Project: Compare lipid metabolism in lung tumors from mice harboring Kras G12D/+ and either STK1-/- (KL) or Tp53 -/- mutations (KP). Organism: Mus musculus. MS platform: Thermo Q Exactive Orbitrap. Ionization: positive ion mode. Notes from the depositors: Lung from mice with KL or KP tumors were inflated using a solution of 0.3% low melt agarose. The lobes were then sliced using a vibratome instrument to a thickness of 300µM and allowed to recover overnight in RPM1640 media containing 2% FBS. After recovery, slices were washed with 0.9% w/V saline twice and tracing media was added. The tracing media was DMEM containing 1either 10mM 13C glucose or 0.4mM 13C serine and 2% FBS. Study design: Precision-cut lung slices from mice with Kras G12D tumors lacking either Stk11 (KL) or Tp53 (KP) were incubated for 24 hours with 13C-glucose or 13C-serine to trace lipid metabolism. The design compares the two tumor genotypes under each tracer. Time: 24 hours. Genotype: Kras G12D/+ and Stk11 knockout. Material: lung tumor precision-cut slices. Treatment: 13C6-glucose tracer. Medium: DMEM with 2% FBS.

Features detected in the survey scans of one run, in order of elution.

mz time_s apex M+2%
488.325 400 5.0e6 5
408.368 400 3.4e6 -
744.525 400 9.3e5 15
500.276 401 1.7e6 6
482.324 402 2.4e6 5
646.452 402 7.5e6 9
651.408 402 3.3e6 -
487.356 402 2.0e6 -
497.333 403 7.4e6 3
410.347 403 2.4e6 -
546.400 403 1.2e6 -
688.462 403 1.9e6 -
524.298 403 1.3e6 -
363.196 403 9.8e5 -
403.232 404 3.8e6 3
329.159 404 1.5e6 -
372.347 404 2.5e6 -
354.336 404 1.1e6 -
394.329 405 1.1e6 -
346.295 405 2.0e6 57
666.434 406 6.3e6 10
370.331 406 4.0e6 -
283.227 406 1.5e6 9
688.416 406 1.2e6 -
669.444 406 1.1e6 8
706.474 406 1.0e6 -
623.376 406 1.3e6 -
618.421 407 2.5e6 6
452.277 407 3.1e6 3
351.250 408 1.6e6 -
349.294 408 1.3e6 -
366.321 408 1.3e6 -
693.418 408 1.1e6 -
502.373 408 1.1e6 -
511.303 409 2.0e6 6
493.293 409 1.7e6 -
279.232 409 1.1e6 -
293.247 409 9.4e5 -
533.285 409 9.4e5 -
424.342 410 4.6e6 3
311.258 410 3.6e6 -
559.324 410 1.1e6 -
332.321 410 8.9e5 -
545.333 410 8.6e5 -
523.349 411 8.0e6 4
542.322 411 5.7e6 -
313.321 411 3.0e6 -
329.269 411 1.2e6 -
600.468 411 9.1e5 -
566.322 412 3.6e6 -
571.349 412 2.5e6 5
590.322 412 2.2e6 7
688.499 412 1.3e6 9
748.484 412 6.7e6 -
547.349 412 6.3e6 4
448.342 412 2.1e6 -
574.340 412 1.7e6 6
454.329 412 1.6e6 -
592.350 412 8.4e5 -
509.337 413 1.1e6 -
482.324 413 7.9e6 4
702.478 413 6.3e6 7
707.434 414 3.5e6 -
305.268 414 1.9e6 -
355.284 414 8.6e5 -
504.306 414 8.5e5 -
665.423 414 5.9e6 -
517.330 415 2.3e6 -
556.442 415 1.3e6 8
299.258 415 9.4e5 -
313.274 416 4.7e6 -
632.437 416 4.5e6 8
478.293 416 3.7e6 4
637.392 416 2.2e6 8
353.266 416 1.6e6 -
281.247 416 1.1e6 -
706.474 416 1.5e6 -
331.284 416 8.7e5 -
382.262 417 1.1e6 -
526.293 417 6.5e6 6
524.274 417 1.4e6 -
505.302 417 1.3e6 -
529.303 417 1.3e6 -
548.275 417 9.3e5 -
445.308 418 3.4e6 3
348.274 418 1.5e6 -
311.294 419 1.7e6 -
597.360 419 1.0e6 -
700.499 420 8.3e5 -
486.324 420 2.4e6 -
504.334 420 2.2e6 5
512.416 420 1.8e6 -
261.242 420 1.3e6 -
578.389 420 1.0e6 -
332.321 420 8.9e5 24
490.374 421 1.6e6 -
590.321 421 7.5e6 6
571.349 421 6.7e6 5
326.378 421 6.0e6 3
545.334 421 1.3e6 -
455.336 421 1.3e6 -
558.295 421 8.6e5 -
593.331 421 8.6e5 -
569.333 422 1.1e6 -
702.515 423 2.6e6 12
707.471 423 9.5e5 -
651.407 425 2.9e6 11
368.316 425 8.4e6 3
646.452 425 8.1e6 10
390.298 425 2.3e6 -
468.389 425 2.1e6 5
350.305 426 2.4e6 -
548.274 426 1.8e6 -
529.302 426 3.5e6 5
505.302 427 3.0e6 4
570.355 427 2.0e6 -
481.303 427 1.5e6 -
422.324 427 1.2e6 -
524.274 427 2.4e6 -
506.373 427 9.4e5 -
511.390 428 1.7e6 -
507.376 428 9.8e5 -
534.295 428 2.0e6 9
508.339 428 1.9e6 5
509.383 428 1.4e6 -
513.396 428 1.2e6 -
508.379 428 1.0e6 -
510.386 428 8.6e5 -
521.332 429 2.4e6 -
555.388 429 1.3e6 -
377.235 429 8.3e5 -
658.452 429 8.8e5 -
269.247 429 8.5e5 -
424.363 431 2.1e6 -
546.355 432 2.0e6 7
406.280 432 1.4e6 -
528.308 432 9.9e5 -
592.405 433 4.6e6 7
282.279 433 3.0e6 -
300.289 433 3.4e6 -
597.361 433 1.7e6 -
307.333 433 1.6e6 -
289.323 433 1.3e6 -
454.293 434 8.7e6 4
457.303 434 2.2e6 -
476.275 434 1.1e6 -
344.279 434 7.0e6 -
714.515 434 1.4e6 -
402.357 434 1.4e6 -
327.253 434 1.2e6 -
580.361 435 5.6e6 5
309.242 435 1.7e6 -
349.234 435 1.0e6 -
399.358 435 7.3e6 3
421.340 435 1.4e6 14
648.385 435 9.7e5 -
329.247 436 2.0e6 -
285.242 436 1.4e6 -
597.386 436 1.1e6 -
373.211 436 1.1e6 -
376.269 436 8.9e5 -
594.376 436 7.4e6 6
380.337 436 1.8e6 10
363.310 436 1.7e6 -
681.397 436 1.5e6 -
702.490 436 1.5e6 -
643.441 436 9.1e5 -
570.355 437 6.3e6 6
674.483 437 4.6e6 9
583.324 437 2.5e6 8
679.438 437 2.2e6 -
336.326 437 1.8e6 -
601.334 437 1.4e6 -
258.279 437 1.4e6 -
592.337 437 8.5e5 -
573.365 437 9.0e5 10
526.313 439 2.9e6 -
478.329 440 2.0e6 -
515.313 440 1.4e6 -
511.389 440 4.6e6 -
513.396 440 3.1e6 -
510.386 440 2.5e6 -
506.372 440 2.3e6 -
515.402 440 1.3e6 -
509.383 441 4.0e6 -
507.375 441 3.2e6 -
404.315 441 2.5e6 -
508.379 441 2.3e6 -
505.369 441 2.1e6 -
504.365 441 1.5e6 -
503.361 441 1.2e6 -
528.308 443 3.2e6 -
525.365 443 3.0e6 -
319.284 444 1.5e6 -
370.331 444 1.4e6 -
322.274 444 1.3e6 -
426.357 444 7.6e6 5
521.331 444 4.4e6 -
534.295 444 4.2e6 -
546.355 444 3.3e6 7
315.174 444 1.9e6 -
544.337 445 2.2e6 -
555.388 445 2.0e6 -
623.411 445 1.4e6 -
336.310 445 9.9e5 -
336.326 446 4.9e6 3
444.368 446 8.1e5 -
622.407 446 4.1e6 -
476.274 446 3.1e6 -
475.297 446 1.6e6 -
436.282 446 1.2e6 -
309.349 446 1.0e6 -
285.242 447 2.1e6 -
303.253 447 1.1e6 -
288.252 447 9.4e5 -
302.305 447 2.7e6 -
657.457 448 2.9e6 -
504.308 448 1.1e6 -
490.374 448 1.0e6 -
480.308 449 3.3e6 6
716.506 449 3.0e6 16
695.413 449 2.8e6 9
409.331 449 2.0e6 -
295.263 449 1.4e6 -
326.305 449 1.1e6 -
308.295 449 1.1e6 -
401.217 449 9.9e5 -
275.258 450 1.7e6 -
693.454 451 4.1e6 9
360.362 451 2.1e6 -
734.505 452 3.1e6 11
720.489 452 1.6e6 14
739.460 452 1.1e6 16
636.423 452 8.3e5 -
462.298 453 1.2e6 -
374.303 454 5.4e6 2
335.294 454 1.5e6 -
482.405 454 8.1e5 -
411.369 455 1.9e6 -
572.371 455 1.2e6 -
340.321 455 5.7e6 2
632.473 455 3.1e6 8
615.446 455 1.1e6 -
637.428 456 1.8e6 -
515.387 456 3.5e6 5
286.310 456 1.8e6 19
547.347 456 1.5e6 7
399.325 457 9.8e5 -
417.336 458 2.0e6 5
250.086 458 9.0e5 -
379.238 459 1.7e6 -
295.263 459 1.8e6 -
597.520 459 8.8e5 -
263.237 460 8.8e5 -
348.289 460 6.5e6 3
730.522 461 7.1e6 14
715.436 461 1.6e6 -
619.502 461 1.4e6 -
530.324 461 1.1e6 -
671.473 461 7.7e6 8
504.389 461 5.0e6 6
469.352 461 3.4e6 5
415.232 461 2.9e6 -
483.318 461 1.6e6 8
653.462 461 1.5e6 11
653.449 461 9.2e5 -
735.465 461 8.7e5 -
709.428 462 8.6e6 8
403.305 462 8.2e6 3
509.345 462 4.8e6 -
397.222 462 2.1e6 -
732.489 462 1.5e6 -
484.371 462 1.2e6 -
473.340 462 1.1e6 -
462.354 462 9.8e5 -
502.290 463 2.0e6 -
329.268 463 3.5e6 -
704.447 463 3.0e6 11
680.443 463 2.2e6 -
639.446 463 1.3e6 -
332.279 463 1.3e6 -
343.295 463 1.2e6 -
335.255 463 1.2e6 -
510.348 463 1.0e6 -
351.250 464 4.3e6 55
354.260 464 1.6e6 12
672.421 464 1.1e6 -
681.456 464 9.4e5 15
536.335 464 8.4e5 -
734.505 465 6.4e6 11
739.460 465 3.9e6 14
665.423 465 1.4e6 -
269.247 466 2.0e6 -
317.247 466 1.2e6 -
594.353 466 8.4e5 -
279.232 466 8.1e6 2
524.364 466 4.0e6 -
572.371 466 3.4e6 7
388.302 466 2.7e6 6
385.292 466 1.9e6 -
677.423 466 1.9e6 -
366.320 466 1.6e6 -
301.211 467 1.6e6 -
501.378 467 1.2e6 -
707.470 467 9.7e5 -
672.468 467 3.3e6 -
363.310 467 1.0e6 -
644.473 468 1.7e6 11
623.413 468 8.5e5 12
502.327 468 8.1e6 -
454.277 468 9.0e5 -
353.324 469 1.5e6 -
389.268 469 1.1e6 -
618.458 469 1.1e6 11
356.316 469 9.0e5 -
504.342 469 8.3e6 3
510.356 469 7.0e6 5
537.369 469 3.7e6 4
532.338 469 1.2e6 -
656.473 469 1.2e6 -
339.289 471 8.8e5 -
261.221 471 8.2e5 -
556.397 471 1.6e6 6
532.366 471 8.9e5 -
530.324 472 4.1e6 -
327.232 472 1.6e6 -
417.332 473 1.3e6 -
501.379 473 1.1e6 -
548.371 474 2.1e6 9
539.334 474 1.3e6 -
560.427 474 1.3e6 8
473.340 474 5.7e6 4
690.479 475 1.7e6 13
462.295 475 9.8e5 -
341.247 475 8.3e5 -
468.308 476 8.9e5 -
460.280 476 6.1e6 3
355.284 476 1.2e6 -
702.515 477 8.8e6 10
707.470 477 5.8e6 -
313.273 477 2.3e6 -
403.284 477 1.2e6 -
263.237 477 1.1e6 -
747.508 477 1.3e6 -
379.284 478 1.9e6 -
369.351 478 8.1e5 -
354.336 480 3.0e6 -
338.342 480 1.6e6 -
691.439 481 7.9e6 -
670.489 481 4.7e6 10
692.470 481 3.2e6 8
630.458 481 1.5e6 -
728.506 481 1.3e6 -
667.440 481 8.7e5 -
637.429 481 5.9e6 8
632.474 481 5.4e6 8
746.505 481 3.2e6 -
721.487 481 3.1e6 11
615.447 481 2.0e6 7
506.361 482 1.1e6 -
508.377 483 2.5e6 4
546.353 485 4.5e6 6
527.381 485 3.0e6 9
710.520 487 1.8e6 12
718.510 487 1.3e6 12
723.465 487 1.1e6 12
684.397 487 8.4e5 -
709.450 487 5.9e6 11
697.363 487 2.4e6 9
947.554 487 8.5e5 17
659.287 488 6.9e6 8
696.354 488 2.0e6 -
1290.631 488 1.8e6 28
690.506 488 9.6e5 -
808.554 488 8.6e5 -
749.481 489 8.7e5 15
744.525 489 1.1e6 -
737.460 490 1.4e6 -
678.471 490 8.3e5 -
758.553 490 1.7e6 17
699.504 490 1.5e6 -
608.393 491 8.2e5 -
504.306 491 8.1e5 -
644.474 492 4.5e6 -
681.455 492 1.9e6 11
622.408 492 1.8e6 11
649.429 492 1.5e6 -
676.500 492 1.3e6 11
756.526 492 1.1e6 -
762.537 493 1.4e6 -
611.452 493 1.3e6 -
629.463 494 6.7e6 8
712.500 494 1.3e6 -
667.418 494 1.2e6 -
688.511 494 9.7e5 -
812.553 494 9.5e5 -
724.535 498 3.3e6 13
562.327 499 1.9e6 6
1047.735 499 3.8e6 22
549.363 499 2.9e6 9
